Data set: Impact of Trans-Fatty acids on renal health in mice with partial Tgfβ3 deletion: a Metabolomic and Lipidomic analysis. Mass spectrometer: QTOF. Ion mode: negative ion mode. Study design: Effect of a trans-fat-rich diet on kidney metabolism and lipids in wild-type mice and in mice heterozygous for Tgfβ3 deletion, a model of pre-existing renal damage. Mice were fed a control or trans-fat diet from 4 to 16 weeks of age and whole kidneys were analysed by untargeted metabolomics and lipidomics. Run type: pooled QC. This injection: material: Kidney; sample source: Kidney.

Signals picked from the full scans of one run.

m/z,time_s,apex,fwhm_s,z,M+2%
441.204,303,1.1e3,10,-,-
653.101,303,9.9e2,293,-,-
151.923,304,1.8e3,344,-,-
118.941,304,1.2e3,173,-,-
656.394,305,1.2e3,14,-,-
651.104,309,2.0e3,383,-,-
331.264,312,1.1e3,10,-,-
682.058,314,1.7e3,364,-,-
235.925,317,1.8e3,21,-,-
152.900,317,1.5e3,70,-,-
176.950,319,9.8e2,19,-,-
225.003,321,1.3e3,234,-,-
244.972,325,1.9e3,420,-,-
330.978,326,1.1e3,263,-,-
138.945,327,9.9e2,118,-,-
149.908,328,2.1e3,413,-,-
550.283,329,1.6e3,11,1,-
150.981,329,9.6e2,53,-,-
210.950,330,3.4e3,406,-,-
325.275,332,1.7e3,11,-,-
262.912,333,1.0e3,157,-,-
129.880,334,1.6e3,553,-,-
207.976,334,1.1e3,163,-,-
99.945,335,1.2e3,20,-,-
299.025,337,1.2e3,63,-,-
327.959,338,9.7e2,87,-,-
236.950,339,1.3e3,72,-,-
164.943,339,1.1e3,30,-,-
152.901,339,9.8e2,10,-,-
221.974,342,1.3e3,20,-,-
194.923,344,9.8e2,38,-,-
235.926,345,2.2e3,37,-,-
196.970,346,1.8e3,274,-,-
386.983,346,1.1e3,87,-,-
596.393,347,1.1e3,21,1,-
256.934,350,1.4e3,156,-,-
248.962,351,1.1e3,28,-,-
239.018,355,1.2e3,26,-,-
437.815,355,1.1e3,146,-,-
119.009,358,1.2e3,8,-,-
195.913,359,1.0e3,100,-,-
413.003,364,1.9e3,476,-,-
255.943,365,1.0e3,43,-,-
311.963,366,1.1e3,104,-,-
479.320,368,1.9e3,13,1,-
150.915,370,1.3e3,36,-,-
185.884,371,1.2e3,321,-,-
671.030,371,9.7e2,316,-,-
221.969,372,1.1e3,12,-,-
351.252,375,2.0e3,11,-,-
497.181,375,1.1e3,16,-,-
446.194,375,1.1e3,13,-,-
622.248,376,2.4e3,14,1,-
431.260,376,2.0e3,12,1,-
413.222,376,1.6e3,11,-,-
509.237,376,1.5e3,11,-,-
470.198,376,1.3e3,8,-,-
299.025,376,1.3e3,77,-,-
419.166,376,1.3e3,13,-,-
488.244,376,1.2e3,11,-,-
417.244,377,3.0e3,10,1,-
491.262,377,1.4e3,12,-,-
393.241,377,1.3e3,13,-,-
546.122,377,1.1e3,12,-,-
575.125,377,1.1e3,13,-,-
464.163,378,1.4e3,12,-,-
495.221,378,1.2e3,9,-,-
385.203,378,1.1e3,16,-,-
226.968,383,9.6e2,48,-,-
680.059,386,3.3e3,410,-,-
152.901,386,1.0e3,36,-,-
184.878,386,9.9e2,74,-,-
180.917,389,1.5e3,175,-,-
225.004,393,1.3e3,191,-,-
522.993,393,1.1e3,178,-,-
221.976,394,1.2e3,25,-,-
151.896,394,1.1e3,37,-,-
117.933,394,1.1e3,83,-,-
221.948,397,2.3e3,291,-,-
225.917,397,1.4e3,294,-,-
292.981,397,1.2e3,43,-,-
363.926,397,1.0e3,14,-,-
608.039,401,1.6e3,450,-,-
221.970,402,1.1e3,10,-,-
255.942,403,1.1e3,67,-,-
672.027,405,1.1e3,316,-,-
176.952,405,1.1e3,30,-,-
296.992,406,1.0e3,222,-,-
166.995,409,1.4e3,97,-,-
221.950,410,1.8e3,9,-,-
176.979,410,1.5e3,31,-,-
681.060,411,2.1e3,389,-,-
152.899,412,1.2e3,54,-,-
86.954,414,9.7e2,29,-,-
221.976,417,1.0e3,4,-,-
283.010,418,1.2e3,9,-,-
128.878,419,2.2e3,613,-,-
607.041,420,2.1e3,446,-,-
226.967,421,1.0e3,73,-,-
834.548,424,1.6e3,34,-,-
221.972,425,1.3e3,7,-,-
207.977,425,1.1e3,49,-,-
832.534,426,1.8e3,40,-,-
235.926,432,2.4e3,87,-,-
281.963,438,1.0e3,9,-,-
57.951,438,9.8e2,96,-,-
151.896,439,1.0e3,29,-,-
311.962,444,1.2e3,157,-,-
812.508,445,2.2e3,30,1,-
281.967,445,1.2e3,63,-,-
352.858,446,2.8e3,318,1,-
355.987,447,1.7e3,184,1,-
258.916,448,1.1e3,172,-,-
369.012,448,1.1e3,295,-,-
431.046,448,1.0e3,230,-,-
814.522,449,1.5e3,58,-,-
340.985,453,1.6e3,179,-,-
221.970,454,1.1e3,8,-,-
311.039,455,9.7e2,58,-,-
430.048,456,1.4e3,325,-,-
176.951,456,1.2e3,72,-,-
371.958,456,1.0e3,116,-,-
327.960,456,1.0e3,43,-,-
533.023,457,2.6e3,460,-,-
370.004,458,2.6e3,504,-,-
147.965,459,2.6e3,742,-,-
736.519,459,1.9e3,13,1,-
900.564,459,1.2e3,33,1,-
221.972,461,9.8e2,5,-,-
725.122,463,2.2e3,199,-,-
598.008,463,1.1e3,258,-,-
156.997,464,1.7e3,260,-,-
401.975,464,1.1e3,148,-,-
282.011,466,2.6e3,180,-,-
756.482,466,1.3e3,16,-,-
150.964,466,1.2e3,47,-,-
119.009,466,1.0e3,7,-,-
256.934,468,1.5e3,68,-,-
284.987,468,1.1e3,185,-,-
465.920,469,1.3e3,153,-,-
534.021,470,1.9e3,328,-,-
770.498,470,1.1e3,23,-,-
402.976,473,1.1e3,253,-,-
858.546,475,1.4e3,75,-,-
699.123,476,1.2e3,191,-,-
579.390,477,2.0e3,13,1,-
900.581,478,1.1e3,28,-,-
92.902,478,1.0e3,251,-,-
882.549,479,1.4e3,107,-,-
239.018,484,1.2e3,132,-,-
956.969,487,9.8e2,189,-,-
444.021,488,1.2e3,208,-,-
221.975,488,1.2e3,31,-,-
226.965,489,1.3e3,17,-,-
172.867,489,1.0e3,158,-,-
283.008,490,1.3e3,182,-,-
460.002,491,2.2e3,297,-,-
726.120,491,1.5e3,197,-,-
182.897,491,1.2e3,148,-,-
597.012,492,1.0e3,212,-,-
248.963,493,1.3e3,116,-,-
830.554,494,1.3e3,43,-,-
187.941,494,1.0e3,70,-,-
176.951,496,1.2e3,55,-,-
377.949,496,9.6e2,183,-,-
755.078,497,2.5e3,196,-,-
164.929,498,1.5e3,267,-,-
744.048,500,2.1e3,192,-,-
758.498,500,1.7e3,16,1,-
578.084,501,1.0e3,73,-,-
151.895,502,1.2e3,71,-,-
263.867,502,1.1e3,165,-,-
448.977,503,1.6e3,180,-,-
68.996,503,9.6e2,24,-,-
796.513,504,1.9e3,43,-,-
329.958,505,1.4e3,125,-,-
745.049,506,1.4e3,163,-,-
256.953,509,1.8e3,212,-,-
727.119,509,1.2e3,168,-,-
828.538,509,1.1e3,51,-,-
226.967,510,1.0e3,21,-,-
670.029,512,1.7e3,324,-,-
884.563,512,9.9e2,69,-,-
797.516,513,1.0e3,49,-,-
596.011,514,1.9e3,314,-,-
310.965,514,1.9e3,476,-,-
363.928,514,1.2e3,143,-,-
958.498,514,1.0e3,14,-,-
402.978,517,1.0e3,7,-,-
459.005,519,3.5e3,480,-,-
523.990,520,1.4e3,181,1,44
236.950,521,1.1e3,33,-,-
376.951,522,1.4e3,173,-,-
180.917,525,1.6e3,153,-,-
180.900,527,2.1e3,432,-,-
374.955,528,2.7e3,180,-,-
239.905,528,1.7e3,64,-,-
132.906,528,9.6e2,110,-,-
812.511,529,1.7e3,18,1,-
255.942,531,1.1e3,97,-,-
521.993,534,2.5e3,259,-,-
281.967,534,1.3e3,79,-,-
386.983,534,1.2e3,189,-,-
365.922,534,9.9e2,120,-,-
262.912,534,9.9e2,151,-,-
237.020,535,1.3e3,38,-,-
956.982,536,2.2e3,17,2,-
957.978,537,1.7e3,44,-,-
256.934,538,1.7e3,63,-,-
816.539,538,1.4e3,43,-,-
818.551,541,1.6e3,25,-,-
381.987,543,2.5e3,292,-,-
236.952,543,9.7e2,12,-,-
740.087,544,9.9e2,194,-,-
449.972,545,1.9e3,151,-,-
176.951,547,1.4e3,17,-,-
860.562,548,1.0e3,43,-,-
188.945,551,1.0e3,8,-,-
181.927,554,2.1e3,184,-,-
746.046,554,1.4e3,173,-,-
254.937,555,3.7e3,185,-,-
818.067,555,1.2e3,32,-,-
451.969,555,1.0e3,48,-,-
299.936,557,3.6e3,187,1,47
330.954,557,2.2e3,181,-,-
754.502,558,1.2e3,30,1,-
799.140,558,1.1e3,25,-,-
948.989,559,3.1e3,6,2,-
971.992,560,1.1e3,5,2,-
792.492,561,1.6e3,13,1,41
144.943,561,1.0e3,50,-,-
406.862,562,1.2e3,68,-,-
950.946,562,9.7e2,121,-,-
90.905,564,2.3e3,45,-,-
426.968,564,1.5e3,19,-,-
629.260,564,1.0e3,15,1,83
135.902,565,3.3e3,31,-,-
307.856,565,3.2e3,508,-,-
221.948,565,3.0e3,277,-,-
353.202,565,2.6e3,27,1,-
218.869,565,2.4e3,46,-,-
611.320,565,2.1e3,10,-,-
420.844,565,1.8e3,233,-,-
485.274,565,1.8e3,11,-,-
94.918,565,1.7e3,56,-,-
554.222,565,1.4e3,15,-,-
635.410,565,1.3e3,11,-,-
861.672,565,1.1e3,10,-,-
597.305,565,1.1e3,12,1,-
93.909,566,3.7e3,30,-,-
560.214,566,3.0e3,16,1,-
338.874,566,2.9e3,30,-,-
495.324,566,2.4e3,10,1,-
531.239,566,2.4e3,10,1,48
473.283,566,2.3e3,17,-,-
564.251,566,2.2e3,15,1,-
528.238,566,1.6e3,11,-,-
916.621,566,1.6e3,12,1,27
562.296,566,1.5e3,11,-,-
677.208,566,1.4e3,11,-,-
330.978,566,1.3e3,154,-,-
263.867,566,1.1e3,39,-,-
974.931,566,1.0e3,69,-,-
514.276,566,9.6e2,17,-,-
552.268,567,2.6e3,15,1,44
529.238,567,1.9e3,11,-,-
906.596,567,1.6e3,13,1,46
525.238,567,1.5e3,10,-,-
530.239,567,1.4e3,9,-,-
99.945,567,1.2e3,12,-,-
667.180,567,1.0e3,13,1,-
320.886,568,2.7e3,412,-,-
173.871,568,2.2e3,402,-,-
174.878,568,1.7e3,58,-,-
262.859,568,1.6e3,165,-,-
563.333,568,1.4e3,11,-,-
104.929,568,1.3e3,30,-,-
612.323,568,1.2e3,11,-,-
172.867,568,1.1e3,91,-,-
373.046,568,1.0e3,24,-,-
304.913,569,2.7e3,474,-,-
226.967,569,1.3e3,132,-,-
375.844,569,1.1e3,176,-,-
327.184,570,1.2e3,269,-,-
131.951,570,1.1e3,96,-,-
930.940,571,3.5e3,156,-,-
546.190,571,1.8e3,18,1,94
137.899,571,1.0e3,42,-,-
150.009,572,1.0e3,67,-,-
740.487,573,1.1e3,34,1,-
114.949,574,1.0e3,56,-,-
61.989,574,9.7e2,134,-,-
122.931,575,1.2e3,27,-,-
130.888,576,9.9e2,81,-,-
217.861,578,2.3e3,642,-,-
920.595,581,2.9e3,19,1,25
114.988,582,2.8e3,388,-,-
874.588,583,1.2e3,19,-,-
239.905,584,1.7e3,125,-,-
744.048,586,1.8e3,244,-,-
248.963,586,1.3e3,68,-,-
180.918,586,1.2e3,25,-,-
798.528,588,3.2e3,17,1,-
152.903,589,1.1e3,11,-,-
842.548,591,1.2e3,75,-,-
726.118,591,1.2e3,166,-,-
742.503,592,1.3e3,35,1,-
745.048,593,1.2e3,241,-,-
844.486,594,1.6e3,15,1,-
180.915,594,1.4e3,5,-,-
248.963,594,1.3e3,9,-,-
284.987,595,1.0e3,174,-,-
226.998,596,2.1e3,169,-,-
242.944,597,2.3e3,314,-,-
403.048,598,1.4e3,134,-,-
844.568,598,1.0e3,131,-,-
746.045,599,1.4e3,105,-,-
193.030,599,1.3e3,144,-,-
191.954,600,2.6e3,265,-,-
830.555,600,1.5e3,25,-,-
725.122,600,1.5e3,168,-,-
138.907,602,1.1e3,127,-,-
378.919,603,1.0e3,156,-,-
356.030,605,3.4e3,165,-,-
972.587,609,1.4e3,14,1,-
549.338,610,3.2e3,12,1,-
568.262,610,2.2e3,14,1,40
180.917,610,1.6e3,22,-,-
858.594,610,1.2e3,15,1,-
98.939,610,1.1e3,45,-,-
957.512,610,1.1e3,14,1,-
558.233,611,2.8e3,13,1,60
670.029,616,1.7e3,245,-,-
651.104,617,1.5e3,169,-,-
561.338,617,1.4e3,12,1,-
570.235,617,1.4e3,13,-,-
901.545,617,1.0e3,46,-,-
580.263,618,1.1e3,10,-,-
211.021,619,1.1e3,184,-,-
1086.678,620,1.3e3,13,1,-
444.021,620,1.2e3,237,-,-
281.967,620,1.2e3,91,-,-
188.948,627,1.2e3,11,-,-
239.018,627,9.6e2,34,-,-
577.086,628,1.6e3,169,-,-
327.034,629,1.0e3,105,-,-
300.937,631,1.1e3,193,-,-
225.005,631,1.1e3,57,-,-
295.993,633,1.8e3,247,-,-
357.027,634,2.3e3,157,-,-
820.064,634,1.9e3,239,-,-
596.011,634,1.9e3,241,-,-
1084.662,635,1.7e3,12,1,-
796.517,635,9.8e2,40,-,-
1038.657,636,1.7e3,12,1,-
383.353,636,1.2e3,16,-,-
503.066,638,1.9e3,162,-,-
1225.742,638,1.6e3,13,-,-
868.570,638,1.5e3,74,-,-
794.509,639,3.5e3,15,1,-
255.944,639,1.4e3,8,-,-
221.975,640,1.6e3,11,-,-
288.936,640,1.5e3,230,-,-
1271.747,641,1.5e3,12,1,-
1226.744,641,1.2e3,12,1,-
430.007,642,2.0e3,245,-,-
801.135,642,1.3e3,221,-,-
448.976,643,1.7e3,187,-,-
225.916,643,1.5e3,237,-,-
799.140,644,2.0e3,165,-,-
129.976,644,1.6e3,93,-,-
732.563,646,1.2e3,9,-,-
778.564,646,1.1e3,16,-,-
429.048,647,2.9e3,164,-,-
742.503,647,1.6e3,19,1,-
294.955,647,1.0e3,143,-,-
719.534,648,3.6e3,25,1,-
869.574,648,9.9e2,62,-,-
363.928,649,1.2e3,165,-,-
330.031,652,1.6e3,151,-,-
876.605,653,3.2e3,13,1,-
798.528,653,2.8e3,31,-,-
742.545,653,2.7e3,14,1,-
430.047,653,1.3e3,116,-,-
92.902,653,1.2e3,22,-,-
451.969,653,1.1e3,161,-,-
740.488,654,1.7e3,22,1,-
256.934,656,1.8e3,129,-,-
194.923,656,1.1e3,204,-,-
181.926,657,2.0e3,250,-,-
129.867,657,1.1e3,165,-,-
374.955,659,2.9e3,159,-,-
255.942,659,1.3e3,95,-,-
800.136,661,1.7e3,208,-,-
236.949,661,1.2e3,274,-,-
289.908,661,9.7e2,109,-,-
355.987,662,1.6e3,208,-,-
819.067,662,1.5e3,240,-,-
310.931,665,1.3e3,215,-,-
202.929,665,1.1e3,334,-,-
